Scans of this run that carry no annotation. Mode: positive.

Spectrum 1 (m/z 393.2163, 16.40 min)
391.313 / 100 | 391.262 / 57 | 391.209 / 49 | 375.098 / 54 | 372.305 / 60 | 317.179 / 63 | 311.259 / 60 | 300.072 / 78 | 285.790 / 58 | 279.885 / 55 | 271.088 / 72 | 253.849 / 82 | 232.258 / 60 | 176.970 / 60 | 152.908 / 92 | 140.010 / 72 | 121.101 / 75

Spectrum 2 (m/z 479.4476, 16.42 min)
477.417 / 15 | 476.795 / 11 | 463.428 / 32 | 462.428 / 47 | 461.422 / 100 | 458.487 / 9 | 435.783 / 9 | 423.382 / 18 | 422.374 / 18 | 421.360 / 15 | 379.063 / 13 | 378.211 / 10 | 366.151 / 10 | 356.274 / 10 | 354.290 / 9 | 336.291 / 12 | 321.324 / 26 | 303.866 / 9 | 296.250 / 10 | 245.094 / 10 | 237.244 / 9 | 227.150 / 14 | 226.138 / 11 | 225.138 / 10 | 159.052 / 9 | 153.090 / 9 | 144.049 / 11 | 101.057 / 9

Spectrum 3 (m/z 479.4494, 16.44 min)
476.285 / 10 | 464.425 / 13 | 462.432 / 24 | 462.349 / 8 | 461.424 / 100 | 442.477 / 10 | 423.382 / 11 | 421.359 / 16 | 416.295 / 9 | 412.013 / 8 | 401.457 / 9 | 379.978 / 8 | 371.218 / 12 | 362.254 / 10 | 310.809 / 9 | 309.239 / 10 | 276.933 / 9 | 276.032 / 8 | 253.225 / 9 | 248.264 / 9 | 233.920 / 9 | 225.138 / 33 | 214.759 / 8 | 214.083 / 8 | 209.106 / 9 | 126.109 / 8 | 125.104 / 14 | 124.953 / 10

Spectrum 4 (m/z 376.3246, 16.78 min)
374.213 / 95 | 361.686 / 69 | 358.065 / 73 | 331.103 / 95 | 330.250 / 55 | 329.241 / 100 | 318.290 / 75 | 316.159 / 64 | 310.047 / 62 | 309.200 / 75 | 303.287 / 75 | 279.067 / 96 | 262.896 / 64 | 218.268 / 71 | 189.160 / 87 | 187.229 / 73 | 169.850 / 85 | 160.814 / 67 | 158.982 / 64 | 149.805 / 78 | 134.997 / 64 | 116.967 / 64

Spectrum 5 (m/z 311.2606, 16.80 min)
311.256 / 70 | 309.286 / 5 | 309.203 / 100 | 309.129 / 4 | 308.950 / 6 | 307.999 / 4 | 267.903 / 5 | 257.902 / 5 | 253.171 / 5 | 239.848 / 4 | 231.210 / 4 | 226.950 / 5 | 221.153 / 5 | 217.190 / 4 | 215.802 / 4 | 169.010 / 4 | 140.998 / 8 | 109.094 / 5

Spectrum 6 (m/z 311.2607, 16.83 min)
309.203 / 100 | 309.124 / 10 | 300.258 / 7 | 274.006 / 6 | 273.258 / 6 | 269.279 / 6 | 265.977 / 6 | 264.745 / 5 | 260.809 / 8 | 259.163 / 5 | 251.198 / 6 | 251.164 / 6 | 243.296 / 7 | 238.247 / 6 | 237.762 / 6 | 226.974 / 6 | 212.913 / 5 | 203.179 / 6 | 175.148 / 5 | 169.145 / 6 | 162.918 / 7 | 149.024 / 8 | 137.032 / 6 | 99.076 / 6

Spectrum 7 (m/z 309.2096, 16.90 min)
307.162 / 100 | 306.167 / 30 | 293.296 / 20 | 288.847 / 20 | 287.128 / 16 | 273.243 / 17 | 255.002 / 19 | 248.962 / 19 | 241.046 / 17 | 239.251 / 15 | 239.161 / 23 | 221.151 / 29 | 220.225 / 15 | 202.999 / 17 | 196.110 / 17 | 192.001 / 16 | 182.064 / 16 | 179.034 / 17 | 172.977 / 18 | 165.853 / 23 | 165.817 / 16 | 165.052 / 29 | 158.967 / 18 | 149.024 / 42 | 132.017 / 18 | 127.856 / 20 | 111.041 / 25 | 90.980 / 15

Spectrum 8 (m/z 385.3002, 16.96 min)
383.276 / 54 | 368.367 / 57 | 349.344 / 46 | 346.889 / 62 | 329.239 / 100 | 319.196 / 57 | 307.196 / 50 | 286.015 / 62 | 266.068 / 51 | 208.051 / 46 | 196.090 / 50 | 182.857 / 54 | 172.161 / 62 | 154.915 / 72 | 127.031 / 50 | 125.096 / 53 | 98.961 / 63 | 89.974 / 62 | 77.019 / 53

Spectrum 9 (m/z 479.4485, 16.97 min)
477.896 / 11 | 477.423 / 24 | 477.354 / 15 | 471.456 / 12 | 463.421 / 10 | 462.430 / 25 | 461.424 / 100 | 444.409 / 14 | 440.044 / 13 | 424.384 / 11 | 423.364 / 11 | 355.329 / 11 | 321.328 / 36 | 293.274 / 11 | 271.046 / 11 | 233.996 / 12 | 226.141 / 21 | 225.139 / 12 | 216.107 / 14 | 211.959 / 11 | 201.119 / 10 | 173.079 / 14 | 167.065 / 13 | 142.059 / 14 | 140.000 / 14 | 125.136 / 15 | 125.113 / 13 | 50.036 / 11

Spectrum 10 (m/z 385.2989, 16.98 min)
383.300 / 36 | 383.268 / 50 | 365.371 / 58 | 364.193 / 53 | 360.952 / 47 | 356.812 / 53 | 351.210 / 69 | 343.166 / 49 | 333.051 / 64 | 329.243 / 100 | 327.092 / 59 | 167.990 / 51 | 145.957 / 49 | 89.995 / 55

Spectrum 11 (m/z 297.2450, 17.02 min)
295.110 / 64 | 283.191 / 95 | 259.252 / 63 | 259.159 / 66 | 236.132 / 74 | 222.148 / 58 | 211.206 / 74 | 181.052 / 100 | 162.999 / 64 | 162.905 / 64 | 159.042 / 58 | 158.966 / 69 | 151.155 / 64 | 118.999 / 84

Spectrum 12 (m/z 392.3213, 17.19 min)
390.229 / 23 | 375.313 / 39 | 374.302 / 58 | 358.001 / 18 | 347.322 / 17 | 305.359 / 17 | 290.208 / 46 | 282.247 / 17 | 278.206 / 17 | 277.196 / 28 | 276.192 / 100 | 262.172 / 25 | 251.175 / 24 | 250.177 / 57 | 239.185 / 18 | 239.151 / 17 | 238.169 / 39 | 236.161 / 58 | 223.182 / 16 | 222.176 / 50 | 221.174 / 68 | 220.166 / 19 | 211.119 / 16 | 203.846 / 16 | 176.055 / 18 | 170.954 / 16 | 150.112 / 18 | 72.958 / 16

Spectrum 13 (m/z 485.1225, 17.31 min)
483.367 / 100 | 483.300 / 38 | 482.800 / 50 | 482.345 / 46 | 478.075 / 49 | 476.115 / 44 | 455.841 / 39 | 441.304 / 59 | 436.279 / 38 | 429.186 / 48 | 416.057 / 43 | 414.114 / 39 | 406.816 / 41 | 399.264 / 47 | 371.051 / 50 | 359.148 / 39 | 348.099 / 42 | 307.765 / 47 | 294.934 / 37 | 271.318 / 39 | 270.725 / 37 | 265.170 / 42 | 226.947 / 88 | 208.235 / 39 | 201.154 / 46 | 200.004 / 42 | 170.200 / 44 | 166.089 / 40

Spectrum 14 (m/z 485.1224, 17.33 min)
483.367 / 61 | 483.280 / 100 | 482.798 / 66 | 482.290 / 62 | 478.474 / 39 | 477.551 / 40 | 476.895 / 51 | 475.323 / 40 | 449.116 / 45 | 445.276 / 49 | 442.941 / 56 | 441.920 / 55 | 430.840 / 50 | 416.095 / 42 | 413.230 / 39 | 389.279 / 39 | 386.939 / 39 | 376.347 / 39 | 357.355 / 80 | 352.931 / 39 | 349.185 / 39 | 334.872 / 38 | 313.876 / 40 | 301.286 / 39 | 287.964 / 43 | 287.177 / 49 | 284.801 / 49 | 171.133 / 42

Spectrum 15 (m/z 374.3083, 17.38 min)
372.342 / 100 | 372.170 / 49 | 359.180 / 43 | 340.344 / 46 | 336.152 / 46 | 329.269 / 49 | 329.233 / 49 | 315.158 / 47 | 305.147 / 47 | 272.092 / 49 | 247.171 / 48 | 246.148 / 51 | 241.942 / 52 | 236.089 / 54 | 233.035 / 55 | 231.040 / 45 | 226.956 / 65 | 217.092 / 46 | 215.988 / 46 | 211.111 / 82 | 195.177 / 58 | 142.085 / 54 | 132.080 / 48 | 120.080 / 60

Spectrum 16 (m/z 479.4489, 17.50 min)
477.840 / 38 | 477.422 / 94 | 477.288 / 43 | 476.801 / 28 | 476.336 / 34 | 462.435 / 48 | 461.518 / 37 | 461.426 / 100 | 436.249 / 32 | 426.346 / 32 | 422.369 / 37 | 421.359 / 37 | 417.418 / 28 | 413.262 / 44 | 400.473 / 31 | 398.047 / 37 | 368.716 / 33 | 365.699 / 37 | 355.250 / 27 | 329.238 / 30 | 321.327 / 52 | 226.148 / 32 | 225.142 / 54 | 213.222 / 27 | 173.079 / 39 | 127.119 / 34 | 125.105 / 34 | 123.118 / 31

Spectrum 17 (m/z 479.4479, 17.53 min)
477.415 / 40 | 477.312 / 46 | 477.256 / 34 | 473.749 / 30 | 462.430 / 56 | 461.426 / 100 | 442.238 / 25 | 441.319 / 26 | 441.281 / 54 | 423.268 / 25 | 422.362 / 27 | 421.355 / 45 | 413.265 / 35 | 413.225 / 26 | 412.979 / 30 | 351.848 / 25 | 321.323 / 59 | 321.225 / 29 | 305.217 / 32 | 287.258 / 30 | 251.145 / 28 | 242.924 / 25 | 225.142 / 29 | 210.178 / 29 | 172.014 / 26 | 165.118 / 31 | 144.932 / 26 | 125.107 / 39

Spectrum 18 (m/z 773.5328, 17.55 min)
760.179 / 38 | 691.853 / 36 | 686.127 / 42 | 573.243 / 43 | 520.299 / 44 | 519.290 / 85 | 519.030 / 44 | 516.304 / 43 | 498.910 / 65 | 496.296 / 77 | 495.298 / 85 | 485.298 / 49 | 472.333 / 56 | 469.345 / 42 | 430.909 / 100 | 416.290 / 49 | 403.317 / 38 | 321.147 / 40 | 311.255 / 36 | 291.212 / 44 | 281.976 / 36 | 242.852 / 40 | 238.228 / 38 | 238.141 / 58 | 226.949 / 75 | 150.085 / 43 | 125.135 / 39 | 97.030 / 37

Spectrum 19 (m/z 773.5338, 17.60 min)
771.552 / 27 | 770.598 / 33 | 769.537 / 26 | 767.976 / 25 | 706.950 / 24 | 686.473 / 24 | 569.442 / 32 | 566.899 / 54 | 519.295 / 100 | 495.292 / 60 | 481.881 / 23 | 430.935 / 25 | 339.243 / 25 | 312.253 / 25 | 311.260 / 49 | 296.878 / 29 | 294.947 / 23 | 263.158 / 27 | 237.222 / 26 | 226.949 / 38 | 209.112 / 29 | 206.155 / 24 | 183.067 / 30 | 158.956 / 37 | 151.109 / 26 | 149.133 / 23 | 135.112 / 23 | 133.100 / 24

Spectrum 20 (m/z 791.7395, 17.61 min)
789.684 / 43 | 789.542 / 44 | 779.374 / 50 | 739.643 / 50 | 675.824 / 46 | 667.468 / 49 | 636.269 / 44 | 538.425 / 63 | 525.804 / 51 | 499.373 / 74 | 498.906 / 51 | 465.189 / 54 | 443.470 / 58 | 420.888 / 50 | 419.978 / 54 | 419.383 / 49 | 419.285 / 55 | 412.818 / 56 | 379.381 / 44 | 374.307 / 55 | 329.241 / 46 | 320.865 / 50 | 273.185 / 100 | 270.973 / 48 | 236.977 / 58 | 226.947 / 56 | 184.886 / 50 | 113.894 / 84

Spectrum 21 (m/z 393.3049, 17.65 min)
391.305 / 41 | 377.274 / 63 | 376.999 / 76 | 369.057 / 84 | 344.102 / 71 | 335.323 / 63 | 323.157 / 59 | 289.017 / 63 | 286.883 / 68 | 281.184 / 59 | 268.126 / 75 | 238.151 / 78 | 226.958 / 86 | 199.954 / 60 | 199.052 / 60 | 195.121 / 83 | 177.128 / 87 | 173.096 / 56 | 168.955 / 57 | 167.177 / 60 | 159.878 / 79 | 158.091 / 62 | 150.027 / 83 | 149.026 / 100

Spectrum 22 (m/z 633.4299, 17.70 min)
631.545 / 38 | 631.115 / 39 | 630.573 / 29 | 604.420 / 23 | 601.371 / 24 | 600.834 / 27 | 600.356 / 40 | 581.358 / 32 | 566.875 / 25 | 553.698 / 25 | 527.910 / 23 | 498.905 / 48 | 469.914 / 25 | 430.916 / 100 | 421.280 / 25 | 381.073 / 24 | 364.891 / 25 | 362.927 / 40 | 326.210 / 29 | 310.350 / 23 | 291.232 / 29 | 271.022 / 26 | 267.036 / 24 | 226.948 / 36 | 217.087 / 24 | 158.961 / 27 | 148.066 / 31 | 78.086 / 29

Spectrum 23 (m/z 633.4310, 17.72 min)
631.508 / 63 | 631.410 / 61 | 630.570 / 66 | 616.977 / 69 | 566.822 / 70 | 565.288 / 66 | 521.017 / 87 | 496.826 / 59 | 452.864 / 61 | 449.069 / 77 | 431.913 / 62 | 430.919 / 100 | 425.238 / 66 | 394.345 / 70 | 362.931 / 83 | 338.373 / 69 | 338.113 / 65 | 295.095 / 56 | 283.213 / 54 | 276.044 / 75 | 265.959 / 55 | 255.000 / 55 | 227.954 / 55 | 226.952 / 54 | 184.887 / 69 | 173.075 / 68 | 163.150 / 70 | 158.966 / 72

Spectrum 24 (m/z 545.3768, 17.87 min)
543.219 / 62 | 542.843 / 78 | 542.352 / 62 | 542.301 / 88 | 511.322 / 72 | 499.361 / 100 | 489.185 / 71 | 487.294 / 68 | 482.080 / 71 | 475.439 / 60 | 464.192 / 66 | 456.867 / 62 | 453.767 / 74 | 441.149 / 60 | 434.225 / 88 | 374.900 / 60 | 370.259 / 78 | 309.994 / 71 | 284.266 / 68 | 266.176 / 66 | 265.158 / 62 | 231.026 / 60 | 187.140 / 72 | 185.893 / 63 | 181.123 / 65 | 135.000 / 72 | 133.085 / 65 | 121.106 / 90

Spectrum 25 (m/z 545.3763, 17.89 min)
543.424 / 52 | 543.377 / 100 | 543.103 / 57 | 542.910 / 69 | 542.808 / 68 | 542.393 / 72 | 541.241 / 58 | 529.434 / 68 | 527.321 / 54 | 511.819 / 86 | 511.301 / 71 | 499.348 / 95 | 489.746 / 58 | 487.475 / 49 | 483.170 / 60 | 476.252 / 63 | 450.805 / 60 | 438.446 / 66 | 353.047 / 65 | 313.852 / 58 | 226.959 / 57 | 211.105 / 54 | 146.118 / 88

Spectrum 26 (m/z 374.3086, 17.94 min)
372.294 / 32 | 372.228 / 34 | 372.165 / 69 | 371.234 / 32 | 366.178 / 34 | 357.068 / 35 | 356.068 / 34 | 355.096 / 36 | 335.314 / 35 | 330.235 / 64 | 329.100 / 38 | 322.093 / 37 | 317.289 / 32 | 315.155 / 34 | 307.182 / 34 | 306.150 / 34 | 305.861 / 31 | 305.150 / 100 | 302.041 / 58 | 296.045 / 37 | 287.003 / 43 | 285.000 / 40 | 280.999 / 34 | 278.857 / 54 | 226.950 / 42 | 208.939 / 40 | 203.066 / 31 | 200.953 / 32

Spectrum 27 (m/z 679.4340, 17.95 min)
677.446 / 100 | 665.783 / 32 | 661.647 / 33 | 659.635 / 89 | 659.594 / 41 | 643.883 / 42 | 643.398 / 49 | 625.895 / 42 | 598.350 / 34 | 518.682 / 32 | 514.448 / 32 | 513.325 / 33 | 476.218 / 33 | 444.523 / 49 | 433.348 / 41 | 406.001 / 40 | 405.836 / 38 | 392.831 / 39 | 379.265 / 32 | 295.056 / 38 | 270.981 / 39 | 244.021 / 47 | 226.950 / 38 | 219.171 / 48 | 205.116 / 41 | 143.012 / 32 | 141.095 / 54 | 125.107 / 37

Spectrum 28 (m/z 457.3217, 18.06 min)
457.317 / 100 | 455.756 / 3 | 455.432 / 3 | 455.311 / 38 | 454.790 / 4 | 451.770 / 4 | 441.348 / 3 | 439.331 / 4 | 438.430 / 3 | 437.968 / 4 | 432.214 / 3 | 420.861 / 3 | 419.217 / 3 | 393.205 / 5 | 379.180 / 3 | 351.199 / 3 | 348.705 / 3 | 323.170 / 4 | 319.737 / 4 | 318.883 / 3 | 315.236 / 3 | 263.271 / 3 | 259.128 / 3 | 242.925 / 4 | 171.183 / 4 | 157.100 / 4 | 153.078 / 3 | 143.143 / 3

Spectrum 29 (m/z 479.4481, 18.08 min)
477.359 / 39 | 476.297 / 24 | 463.428 / 25 | 462.430 / 36 | 461.427 / 100 | 460.425 / 23 | 442.280 / 27 | 440.287 / 24 | 423.381 / 33 | 421.825 / 23 | 421.362 / 43 | 419.751 / 25 | 417.031 / 26 | 413.397 / 30 | 411.334 / 25 | 405.360 / 25 | 382.462 / 23 | 366.918 / 24 | 351.725 / 34 | 343.152 / 29 | 321.326 / 57 | 306.861 / 22 | 216.920 / 24 | 194.125 / 25 | 161.064 / 22 | 125.111 / 25 | 105.048 / 23 | 93.070 / 21

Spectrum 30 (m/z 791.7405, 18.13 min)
789.529 / 100 | 788.685 / 86 | 788.535 / 51 | 788.043 / 50 | 784.069 / 51 | 750.153 / 66 | 715.622 / 50 | 715.303 / 50 | 694.457 / 54 | 671.019 / 49 | 624.852 / 49 | 620.323 / 59 | 548.101 / 52 | 508.383 / 82 | 467.237 / 55 | 460.289 / 58 | 456.118 / 56 | 443.862 / 54 | 385.181 / 51 | 381.141 / 49 | 369.271 / 74 | 353.266 / 64 | 332.316 / 49 | 304.261 / 56 | 295.961 / 49 | 228.952 / 60 | 226.950 / 58 | 135.007 / 65

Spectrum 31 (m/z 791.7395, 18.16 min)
788.997 / 72 | 776.873 / 88 | 727.256 / 58 | 723.442 / 70 | 660.454 / 59 | 584.802 / 61 | 523.372 / 81 | 509.397 / 64 | 508.373 / 58 | 481.288 / 56 | 467.409 / 59 | 462.435 / 58 | 455.320 / 67 | 403.215 / 75 | 381.273 / 66 | 377.342 / 58 | 371.791 / 69 | 364.281 / 56 | 359.276 / 64 | 331.264 / 78 | 251.196 / 78 | 238.116 / 86 | 226.947 / 62 | 218.983 / 70 | 216.918 / 64 | 202.245 / 70 | 157.086 / 58 | 128.144 / 100

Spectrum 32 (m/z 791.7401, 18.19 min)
789.677 / 100 | 788.532 / 52 | 785.349 / 51 | 778.986 / 58 | 763.328 / 51 | 735.622 / 62 | 702.882 / 52 | 656.342 / 59 | 613.429 / 56 | 589.150 / 56 | 553.236 / 49 | 521.415 / 74 | 508.363 / 96 | 507.421 / 53 | 507.376 / 59 | 507.259 / 73 | 498.165 / 69 | 489.853 / 55 | 479.281 / 51 | 420.819 / 56 | 415.253 / 59 | 404.770 / 64 | 294.940 / 51 | 229.928 / 53 | 217.099 / 52 | 193.086 / 62 | 180.055 / 64 | 173.074 / 56

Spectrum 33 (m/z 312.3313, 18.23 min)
310.132 / 68 | 291.269 / 65 | 247.893 / 100 | 247.827 / 93 | 222.156 / 70 | 212.988 / 98 | 175.949 / 78 | 167.134 / 76 | 102.088 / 83

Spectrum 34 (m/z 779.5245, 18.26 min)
777.640 / 66 | 777.540 / 93 | 777.035 / 63 | 765.725 / 61 | 759.180 / 63 | 714.467 / 59 | 709.937 / 60 | 685.445 / 74 | 552.747 / 53 | 526.963 / 57 | 506.931 / 61 | 397.177 / 61 | 380.735 / 79 | 379.910 / 64 | 363.274 / 54 | 357.334 / 93 | 357.139 / 57 | 347.281 / 66 | 329.236 / 61 | 327.145 / 67 | 309.085 / 73 | 307.729 / 91 | 301.221 / 60 | 298.907 / 51 | 194.105 / 56 | 184.072 / 100 | 124.118 / 56 | 122.093 / 53

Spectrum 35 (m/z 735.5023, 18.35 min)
733.751 / 82 | 733.621 / 100 | 732.827 / 97 | 731.694 / 66 | 727.739 / 85 | 722.160 / 64 | 702.437 / 67 | 671.443 / 72 | 670.123 / 79 | 589.023 / 89 | 583.727 / 80 | 551.289 / 62 | 517.349 / 77 | 496.158 / 74 | 457.145 / 90 | 456.303 / 89 | 455.291 / 97 | 439.150 / 70 | 430.906 / 75 | 346.789 / 66 | 329.150 / 64 | 299.062 / 66 | 282.033 / 98 | 264.933 / 67 | 256.960 / 72 | 245.228 / 70 | 226.951 / 69 | 109.102 / 77

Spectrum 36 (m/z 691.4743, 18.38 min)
689.639 / 54 | 689.514 / 63 | 689.442 / 60 | 687.439 / 69 | 673.400 / 63 | 671.619 / 100 | 535.471 / 57 | 534.501 / 60 | 505.730 / 63 | 488.887 / 70 | 485.995 / 71 | 464.866 / 54 | 464.339 / 61 | 424.189 / 64 | 417.192 / 81 | 413.384 / 70 | 404.981 / 80 | 399.282 / 70 | 356.950 / 59 | 309.200 / 76 | 305.189 / 60 | 255.223 / 60 | 235.194 / 54 | 228.957 / 63 | 217.098 / 61 | 211.166 / 71 | 101.039 / 56 | 100.989 / 56

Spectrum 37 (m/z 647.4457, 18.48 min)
645.845 / 44 | 632.584 / 58 | 616.169 / 41 | 601.435 / 46 | 578.360 / 41 | 538.732 / 46 | 511.289 / 53 | 451.872 / 47 | 362.930 / 69 | 327.222 / 42 | 308.296 / 43 | 307.256 / 100 | 305.162 / 48 | 291.288 / 41 | 267.037 / 56 | 247.096 / 47 | 242.920 / 86 | 239.026 / 45 | 226.948 / 63 | 217.108 / 63 | 206.996 / 40 | 181.029 / 49 | 175.125 / 49 | 162.906 / 41 | 158.965 / 56 | 141.121 / 55 | 117.972 / 49 | 110.111 / 48

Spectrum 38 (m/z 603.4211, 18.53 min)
601.473 / 39 | 601.420 / 28 | 600.489 / 29 | 600.403 / 36 | 564.866 / 33 | 557.414 / 45 | 548.645 / 50 | 524.333 / 34 | 520.090 / 34 | 504.812 / 36 | 442.240 / 33 | 410.437 / 40 | 395.266 / 50 | 385.193 / 33 | 360.306 / 36 | 333.950 / 42 | 272.044 / 36 | 267.126 / 37 | 265.958 / 54 | 265.164 / 37 | 264.129 / 36 | 235.134 / 52 | 226.966 / 33 | 197.107 / 34 | 173.077 / 100 | 147.979 / 46 | 129.985 / 41 | 103.981 / 33

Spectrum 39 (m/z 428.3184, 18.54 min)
426.236 / 7 | 425.318 / 7 | 422.470 / 9 | 411.372 / 9 | 410.363 / 6 | 396.258 / 9 | 394.260 / 8 | 389.025 / 7 | 362.918 / 10 | 362.326 / 7 | 361.323 / 56 | 360.321 / 100 | 360.243 / 7 | 360.042 / 9 | 331.897 / 7 | 319.189 / 10 | 293.244 / 9 | 270.178 / 8 | 265.832 / 7 | 235.033 / 10 | 226.950 / 30 | 221.191 / 6 | 189.160 / 8 | 173.129 / 8 | 165.108 / 6 | 158.962 / 6 | 143.117 / 7 | 90.976 / 7

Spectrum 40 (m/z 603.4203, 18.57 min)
601.469 / 68 | 601.418 / 88 | 600.578 / 82 | 596.084 / 64 | 583.652 / 62 | 560.983 / 77 | 557.403 / 71 | 533.400 / 71 | 531.370 / 62 | 516.048 / 61 | 501.365 / 80 | 474.253 / 64 | 470.922 / 89 | 459.217 / 76 | 404.667 / 67 | 384.993 / 62 | 362.922 / 64 | 346.249 / 92 | 272.224 / 68 | 265.952 / 61 | 265.180 / 59 | 246.196 / 65 | 217.093 / 64 | 197.974 / 100 | 185.103 / 70 | 173.078 / 96 | 129.986 / 62 | 125.129 / 65

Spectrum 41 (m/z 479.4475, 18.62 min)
477.329 / 44 | 476.283 / 22 | 465.132 / 18 | 464.361 / 21 | 462.430 / 70 | 461.423 / 100 | 421.367 / 40 | 420.460 / 18 | 395.274 / 21 | 394.260 / 26 | 371.173 / 30 | 360.986 / 18 | 339.225 / 19 | 321.327 / 41 | 297.901 / 19 | 268.972 / 21 | 243.207 / 18 | 226.138 / 19 | 225.140 / 34 | 211.062 / 19 | 199.059 / 18 | 174.004 / 19 | 155.992 / 22 | 140.956 / 19 | 125.116 / 19 | 125.098 / 21 | 102.010 / 18 | 97.046 / 17

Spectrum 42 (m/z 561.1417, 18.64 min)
559.475 / 4 | 559.380 / 57 | 559.243 / 2 | 559.129 / 100 | 558.436 / 3 | 556.605 / 2 | 531.382 / 2 | 513.761 / 2 | 496.291 / 2 | 493.419 / 2 | 485.377 / 2 | 453.971 / 2 | 404.357 / 4 | 398.404 / 2 | 374.319 / 2 | 372.193 / 2 | 371.375 / 2 | 360.325 / 2 | 357.007 / 2 | 332.720 / 2 | 297.725 / 3 | 281.299 / 2 | 267.941 / 2 | 265.267 / 2 | 226.952 / 3 | 200.952 / 2 | 189.129 / 2 | 158.964 / 2

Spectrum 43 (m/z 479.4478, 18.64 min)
477.337 / 37 | 476.803 / 36 | 463.427 / 26 | 462.432 / 83 | 461.425 / 100 | 446.290 / 21 | 441.280 / 29 | 422.369 / 28 | 421.359 / 48 | 421.259 / 22 | 413.254 / 30 | 405.350 / 25 | 396.265 / 21 | 396.237 / 19 | 394.258 / 49 | 391.289 / 21 | 360.109 / 20 | 341.909 / 21 | 324.049 / 22 | 321.325 / 34 | 264.836 / 24 | 226.947 / 35 | 226.144 / 22 | 225.143 / 56 | 177.118 / 19 | 160.998 / 20 | 127.087 / 20 | 114.015 / 20

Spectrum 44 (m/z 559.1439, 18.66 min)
557.455 / 45 | 557.386 / 61 | 556.019 / 60 | 548.455 / 50 | 545.011 / 50 | 537.902 / 46 | 515.738 / 46 | 506.738 / 46 | 496.321 / 46 | 491.332 / 51 | 489.182 / 51 | 488.196 / 49 | 455.308 / 57 | 444.803 / 45 | 433.674 / 48 | 430.905 / 48 | 427.304 / 56 | 390.852 / 45 | 382.998 / 54 | 372.104 / 47 | 297.096 / 46 | 285.789 / 53 | 276.790 / 46 | 242.924 / 45 | 225.047 / 55 | 223.098 / 45 | 217.097 / 100 | 216.140 / 48

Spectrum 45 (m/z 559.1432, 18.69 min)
557.441 / 97 | 557.379 / 60 | 556.860 / 71 | 556.456 / 61 | 549.166 / 59 | 543.499 / 68 | 534.057 / 56 | 498.885 / 68 | 492.212 / 55 | 473.395 / 55 | 441.360 / 61 | 436.939 / 53 | 425.126 / 53 | 423.359 / 60 | 390.298 / 53 | 361.917 / 56 | 358.227 / 60 | 310.901 / 100 | 303.852 / 69 | 298.898 / 56 | 270.974 / 56 | 267.193 / 57 | 223.161 / 60 | 216.091 / 53 | 198.963 / 57 | 175.051 / 65 | 173.071 / 60 | 158.962 / 61

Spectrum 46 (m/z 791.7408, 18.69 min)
789.725 / 18 | 789.677 / 25 | 788.229 / 17 | 769.792 / 17 | 723.018 / 16 | 665.660 / 16 | 657.979 / 16 | 606.724 / 18 | 605.905 / 16 | 584.978 / 20 | 497.303 / 16 | 456.313 / 38 | 455.309 / 100 | 454.974 / 16 | 451.322 / 21 | 449.134 / 16 | 419.473 / 18 | 413.203 / 15 | 404.910 / 19 | 359.189 / 18 | 352.868 / 16 | 324.240 / 16 | 321.854 / 16 | 265.968 / 18 | 226.948 / 33 | 200.071 / 16 | 179.063 / 18 | 158.965 / 43

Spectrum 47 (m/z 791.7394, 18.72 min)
789.717 / 37 | 789.534 / 30 | 732.587 / 29 | 723.383 / 31 | 690.030 / 34 | 670.146 / 28 | 660.141 / 31 | 654.304 / 31 | 612.868 / 34 | 553.442 / 30 | 523.244 / 28 | 456.311 / 33 | 455.313 / 100 | 430.911 / 40 | 380.325 / 33 | 362.922 / 29 | 360.337 / 30 | 314.001 / 28 | 258.129 / 28 | 227.950 / 28 | 226.953 / 39 | 197.971 / 28 | 173.073 / 28 | 158.985 / 32 | 158.967 / 29 | 106.999 / 31 | 99.096 / 35 | 94.909 / 36

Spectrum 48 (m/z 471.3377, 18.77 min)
469.408 / 64 | 469.370 / 44 | 469.329 / 100 | 469.284 / 44 | 462.228 / 39 | 433.004 / 39 | 413.470 / 41 | 412.342 / 38 | 403.762 / 45 | 403.318 / 48 | 402.695 / 57 | 401.296 / 44 | 371.925 / 44 | 355.232 / 38 | 337.131 / 73 | 317.148 / 44 | 299.187 / 44 | 273.220 / 49 | 266.168 / 38 | 265.964 / 94 | 256.122 / 45 | 246.009 / 43 | 244.301 / 49 | 204.761 / 39 | 184.885 / 44

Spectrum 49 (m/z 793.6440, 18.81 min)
791.714 / 100 | 791.538 / 9 | 790.459 / 4 | 455.316 / 5 | 413.238 / 4 | 411.308 / 5 | 410.306 / 7 | 409.308 / 31 | 408.302 / 98 | 407.292 / 5 | 406.288 / 15 | 362.295 / 5 | 334.298 / 4 | 266.170 / 21 | 251.177 / 8 | 250.174 / 51 | 249.164 / 9 | 236.159 / 7 | 222.177 / 20 | 221.171 / 44 | 206.148 / 7 | 192.132 / 6 | 191.138 / 4 | 180.099 / 5 | 178.118 / 11 | 164.098 / 9 | 150.082 / 7 | 135.002 / 5

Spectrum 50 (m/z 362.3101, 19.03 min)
360.321 / 100 | 360.252 / 5 | 360.139 / 5 | 352.677 / 6 | 329.775 / 5 | 309.036 / 5 | 302.203 / 5 | 301.204 / 8 | 295.966 / 7 | 293.205 / 6 | 291.198 / 5 | 290.811 / 6 | 238.788 / 5 | 226.947 / 10 | 223.122 / 5 | 210.183 / 5 | 200.132 / 5 | 195.990 / 7 | 167.067 / 5 | 160.796 / 5 | 159.969 / 6 | 158.964 / 13 | 149.021 / 5 | 90.974 / 14

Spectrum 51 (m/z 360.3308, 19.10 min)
358.370 / 18 | 358.192 / 15 | 358.150 / 17 | 357.307 / 15 | 342.766 / 16 | 339.961 / 19 | 325.778 / 16 | 322.860 / 23 | 303.157 / 19 | 294.938 / 15 | 290.885 / 19 | 232.954 / 22 | 226.950 / 100 | 213.031 / 15 | 190.796 / 17 | 173.085 / 22 | 158.960 / 44 | 144.928 / 17 | 129.990 / 16 | 100.022 / 17

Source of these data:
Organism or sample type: Peltigera hymenina (lichen)
Instrument: maXis
Preparation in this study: Lichen surface scraped with a needle, extracted with organic solvent (50:50 acetonitrile/water), analysed by UHPLC on a C18 column with Maxis Q-TOF, positive ESI, data-dependent MS/MS.
Method: UHPLC C18, Maxis Q-TOF, positive ESI
Material: lichen surface scrape
Extract: 50:50 acetonitrile/water
Study: Peltigera sp Lichen Average Surface Scrape
